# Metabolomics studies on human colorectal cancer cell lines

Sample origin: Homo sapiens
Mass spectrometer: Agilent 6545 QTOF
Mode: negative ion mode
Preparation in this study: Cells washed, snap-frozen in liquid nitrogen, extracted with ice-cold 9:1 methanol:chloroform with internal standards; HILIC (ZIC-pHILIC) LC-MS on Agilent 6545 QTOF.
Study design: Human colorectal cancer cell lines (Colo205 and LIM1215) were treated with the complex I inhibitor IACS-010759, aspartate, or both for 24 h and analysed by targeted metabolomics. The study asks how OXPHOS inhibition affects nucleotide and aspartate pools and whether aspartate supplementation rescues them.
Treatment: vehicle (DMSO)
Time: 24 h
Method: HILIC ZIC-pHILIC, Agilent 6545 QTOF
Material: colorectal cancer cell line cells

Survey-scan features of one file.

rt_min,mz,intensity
2.88,130.031,4.6e3
2.88,326.034,2.9e3
2.90,218.015,3.9e3
2.90,217.000,2.2e3
2.90,94.005,2.2e3
2.90,188.939,2.0e3
2.91,418.099,5.8e3
2.91,603.987,3.1e3
2.91,353.079,2.9e3
2.92,444.996,3.1e3
2.92,174.024,2.9e3
2.93,164.984,7.0e3
2.93,135.985,2.8e3
2.93,60.993,2.0e3
2.94,807.990,2.8e3
2.94,141.924,2.5e3
2.95,164.999,4.0e3
2.97,352.098,4.8e3
2.97,87.018,4.2e3
2.97,373.104,2.2e3
2.99,164.005,2.1e3
3.00,126.919,2.7e3
3.01,326.030,4.2e3
3.01,208.022,3.0e3
3.03,235.007,5.3e3
3.03,326.050,2.4e3
3.05,126.905,4.9e3
3.05,373.104,2.7e3
3.05,235.024,2.4e3
3.05,191.017,2.3e3
3.06,344.999,3.3e3
3.06,907.532,3.1e3
3.06,949.530,2.0e3
3.07,810.527,6.6e3
3.07,188.035,2.6e3
3.07,234.988,2.3e3
3.08,902.601,3.6e3
3.08,739.465,3.4e3
3.08,977.560,2.9e3
3.08,782.506,2.8e3
3.09,794.519,5.9e3
3.09,804.510,2.4e3
3.10,776.494,4.5e3
3.10,685.963,3.0e3
3.10,685.494,2.2e3
3.11,890.611,7.4e3
3.11,798.536,2.2e3
3.11,295.003,2.2e3
3.11,907.543,2.1e3
3.12,843.588,3.9e3
3.14,494.993,4.0e3
3.14,832.505,2.3e3
3.15,247.457,4.3e3
3.15,809.516,4.0e3
3.15,877.585,2.4e3
3.15,832.513,2.3e3
3.15,240.160,2.1e3
3.16,800.548,2.8e3
3.16,763.524,2.4e3
3.16,777.499,2.3e3
3.17,111.001,2.7e3
3.18,418.099,4.6e3
3.18,666.058,4.5e3
3.18,736.136,3.1e3
3.18,875.557,2.8e3
3.19,180.989,8.1e3
3.19,791.483,6.3e3
3.19,465.328,5.5e3
3.19,866.501,5.4e3
3.19,891.594,5.3e3
3.19,815.562,4.8e3
3.19,466.307,3.5e3
3.19,784.510,2.4e3
3.20,913.576,6.5e3
3.20,771.515,6.2e3
3.20,850.589,3.2e3
3.20,283.110,3.1e3
3.20,250.977,3.0e3
3.20,736.509,2.1e3
3.20,467.305,2.0e3
3.20,769.498,1.9e3
3.21,909.547,9.2e3
3.21,685.460,4.1e3
3.21,699.979,3.7e3
3.21,881.516,3.2e3
3.21,817.496,2.9e3
3.21,801.562,2.3e3
3.21,661.437,2.1e3
3.21,381.244,2.1e3
3.23,842.584,8.5e3
3.23,869.557,6.3e3
3.23,535.282,5.3e3
3.23,808.538,4.7e3
3.23,759.510,4.3e3
3.23,797.538,3.7e3
3.23,901.575,2.9e3
3.23,667.060,2.9e3
3.23,717.466,2.6e3
3.23,893.573,2.2e3
3.23,851.562,2.1e3
3.24,812.542,7.3e3
3.24,1191.765,6.6e3
3.24,867.536,5.1e3
3.24,535.307,3.1e3
3.24,895.578,2.9e3
3.24,553.231,2.9e3
3.24,877.584,2.3e3
3.25,860.534,6.4e3
3.25,719.486,3.9e3
3.25,850.573,3.9e3
3.25,876.598,2.3e3
3.25,380.998,2.0e3
3.26,866.560,6.3e3
3.26,857.516,6.0e3
3.26,543.439,4.7e3
3.26,771.556,3.7e3
3.26,914.579,3.1e3
3.26,840.555,2.0e3
3.27,421.249,6.7e3
3.27,870.599,6.1e3
3.27,740.516,4.2e3
3.27,709.606,4.2e3
3.27,411.344,2.1e3
3.28,533.386,8.4e3
3.28,635.481,8.2e3
3.28,395.244,7.2e3
3.28,758.497,6.0e3
3.28,868.564,5.3e3
3.28,796.549,4.4e3
3.28,309.241,3.4e3
3.28,609.505,3.2e3
3.28,383.350,2.6e3
3.28,629.228,2.5e3
3.28,877.571,2.2e3
3.28,851.554,1.9e3
3.28,61.005,1.9e3
3.29,807.537,9.1e3
3.29,808.505,7.6e3
3.29,637.532,5.8e3
3.29,878.592,4.8e3
3.29,395.264,4.6e3
3.29,632.628,3.8e3
3.29,667.372,3.6e3
3.29,686.501,3.1e3
3.29,315.160,3.0e3
3.29,712.484,2.8e3
3.29,734.501,2.8e3
3.29,508.471,2.7e3
3.29,545.455,2.7e3
3.29,809.592,2.7e3
3.29,826.556,2.5e3
3.29,544.442,2.4e3
3.29,634.606,2.2e3
3.29,969.603,2.0e3
3.30,768.546,6.7e3
3.30,474.425,5.3e3
3.30,663.517,4.2e3
3.30,609.384,3.3e3
3.30,534.560,3.2e3
3.30,534.486,3.2e3
3.30,1175.770,3.1e3
3.30,285.220,3.0e3
3.30,894.583,2.9e3
3.30,432.278,2.5e3
3.30,630.615,2.5e3
3.30,381.239,2.2e3
3.30,571.243,2.0e3
3.30,713.993,1.9e3
3.32,849.593,9.2e3
3.32,591.580,6.3e3
3.32,327.185,5.8e3
3.32,751.542,5.8e3
3.32,591.374,5.0e3
3.32,533.412,4.3e3
3.32,329.268,4.2e3
3.32,181.005,4.1e3
3.32,674.489,3.8e3
3.32,856.601,3.7e3
3.32,803.564,3.6e3
3.32,741.521,3.3e3
3.32,739.503,3.2e3
3.32,626.545,3.0e3
3.32,712.521,2.3e3
3.32,396.247,2.0e3
3.33,830.588,7.6e3
3.33,852.573,5.5e3
3.33,718.527,5.5e3
3.33,530.488,5.2e3
3.33,644.596,5.0e3
3.33,816.561,5.0e3
3.33,496.246,4.6e3
3.33,770.565,4.3e3
3.33,828.571,4.1e3
3.33,880.602,3.8e3
3.33,739.564,3.7e3
3.33,611.522,3.0e3
3.33,422.228,2.9e3
3.33,645.475,2.6e3
3.33,527.443,2.5e3
3.33,824.565,2.2e3
3.33,631.473,2.1e3
3.34,672.610,8.7e3
3.34,194.988,8.6e3
3.34,282.270,8.5e3
3.34,562.501,8.2e3
3.34,130.993,8.2e3
3.34,535.546,7.6e3
3.34,874.610,7.1e3
3.34,753.549,6.7e3
3.34,664.622,4.5e3
3.34,685.511,4.2e3
3.34,758.564,3.7e3
3.34,112.986,2.9e3
3.34,397.223,2.7e3
3.34,879.592,2.7e3
3.34,331.001,2.6e3
3.35,854.588,7.0e3
3.35,777.562,5.4e3
3.35,740.530,4.6e3
3.35,733.487,4.4e3
3.35,872.614,3.1e3
3.35,305.246,3.1e3
3.35,660.628,2.8e3
3.35,817.552,2.7e3
3.35,690.620,2.6e3
3.35,561.502,2.4e3
3.35,690.500,2.4e3
3.35,697.480,2.3e3
3.35,591.398,2.2e3
3.35,111.001,2.1e3
3.36,538.517,9.0e3
3.36,326.207,8.2e3
3.36,724.521,7.5e3
3.36,495.267,5.4e3
3.36,808.653,4.2e3
3.36,831.591,3.8e3
3.36,591.610,3.5e3
3.36,620.595,2.9e3
3.36,594.988,2.8e3
3.36,497.242,2.8e3
3.36,671.610,2.7e3
3.36,731.539,2.4e3
3.36,509.286,2.4e3
3.36,860.631,2.2e3
3.36,397.248,2.0e3
3.37,713.551,7.3e3
3.37,802.561,5.8e3
3.37,674.636,5.0e3
3.37,755.565,4.6e3
3.37,875.610,4.4e3
3.37,618.580,3.2e3
3.37,809.509,3.0e3
3.37,183.028,2.8e3
3.37,896.590,2.0e3
3.37,813.572,2.0e3
3.38,673.484,7.9e3
3.38,437.257,5.5e3
3.38,353.208,5.3e3
3.38,303.231,5.1e3
3.38,309.279,4.9e3
3.38,637.531,4.3e3
3.38,826.672,3.9e3
3.38,875.668,3.8e3
3.38,339.325,3.4e3
3.38,736.519,2.9e3
3.38,388.250,2.1e3
3.38,661.510,2.0e3
3.39,808.592,8.6e3
3.39,671.462,7.3e3
3.39,183.012,6.1e3
3.39,730.541,4.8e3
3.39,337.203,4.6e3
3.39,645.448,4.2e3
3.39,599.502,4.0e3
3.39,844.945,4.0e3
3.39,687.533,3.4e3
3.39,769.553,3.3e3
3.39,433.138,2.7e3
3.39,355.238,2.4e3
3.41,752.544,8.6e3
3.41,781.574,8.3e3
3.41,715.507,7.9e3
3.41,329.247,6.6e3
3.41,824.657,5.4e3
3.41,729.547,4.5e3
3.41,279.232,3.8e3
3.41,740.557,3.5e3
3.41,686.513,3.1e3
3.41,689.522,3.0e3
3.41,881.602,2.6e3
3.41,497.247,2.5e3
3.41,784.582,2.5e3
3.41,590.621,2.3e3
3.41,356.259,2.2e3
3.41,279.251,2.1e3
3.42,327.230,7.1e3
3.42,660.509,5.3e3
3.42,321.171,5.3e3
3.42,195.005,4.6e3
3.42,315.156,4.4e3
3.42,370.276,3.9e3
3.42,437.282,3.0e3
3.42,328.254,2.5e3
3.42,644.623,2.5e3
3.42,857.603,2.3e3
3.43,315.136,8.9e3
3.43,738.504,6.5e3
3.43,327.251,5.1e3
3.43,420.251,3.8e3
3.43,297.241,3.2e3
3.43,96.960,2.5e3
3.43,61.010,2.5e3
3.43,144.992,2.4e3
3.43,267.231,2.1e3
3.44,298.155,5.3e3
3.44,298.176,3.0e3
3.44,657.486,2.8e3
3.44,266.170,2.8e3
3.44,645.599,2.7e3
3.44,369.298,2.0e3
3.45,672.485,5.7e3
3.45,267.179,5.4e3
3.45,739.562,3.0e3
3.45,825.661,3.0e3
3.45,686.470,2.9e3
3.45,250.979,2.4e3
3.45,303.252,2.3e3
3.45,240.159,2.3e3
3.45,710.607,2.2e3
3.45,840.530,2.0e3
3.46,698.504,8.2e3
3.46,698.547,7.1e3
3.46,689.492,4.6e3
3.46,474.425,4.3e3
3.46,429.353,3.1e3
3.46,313.234,2.8e3
3.47,874.663,6.9e3
3.47,327.181,5.9e3
3.47,688.520,5.4e3
3.47,328.232,5.3e3
3.47,60.994,4.9e3
3.47,394.997,4.0e3
3.48,227.201,8.1e3
3.48,321.216,6.6e3
3.48,66.020,3.0e3
3.48,741.522,2.7e3
3.48,675.643,2.5e3
3.50,299.257,4.6e3
3.50,178.099,3.5e3
3.50,632.594,3.0e3
3.50,443.299,2.5e3
3.50,299.278,2.2e3
3.50,357.261,2.2e3
3.50,210.089,1.9e3
3.51,495.268,4.4e3
3.51,362.261,4.1e3
3.51,296.157,3.2e3
3.51,298.128,3.1e3
3.51,342.243,3.0e3
3.51,441.323,2.6e3
3.52,225.149,4.1e3
3.52,496.255,3.3e3
3.52,118.016,3.0e3
3.52,355.237,2.6e3
3.53,227.219,4.6e3
3.53,241.216,4.1e3
3.53,207.156,3.5e3
3.53,247.169,3.2e3
3.53,209.085,2.8e3
3.53,336.326,2.5e3
3.53,193.088,2.2e3
3.54,313.198,6.9e3
3.54,222.157,3.8e3
3.54,890.616,2.5e3
3.54,296.180,2.4e3
3.54,241.235,2.2e3
3.54,327.143,2.1e3
3.54,307.185,2.0e3
3.54,827.675,1.9e3
3.55,207.139,7.3e3
3.55,594.962,6.4e3
3.55,279.178,6.1e3
3.55,341.195,4.5e3
3.55,89.025,4.2e3
3.55,560.897,3.7e3
3.55,315.215,2.7e3
3.55,269.210,2.4e3
3.56,777.557,4.5e3
3.56,281.002,4.4e3
3.56,271.226,4.0e3
3.56,341.226,3.5e3
3.56,777.588,3.3e3
3.56,735.526,3.0e3
3.56,269.247,2.7e3
3.56,770.597,2.1e3
3.57,221.172,8.5e3
3.57,280.983,8.2e3
3.57,361.281,5.9e3
3.57,209.154,5.0e3
3.57,388.154,3.7e3
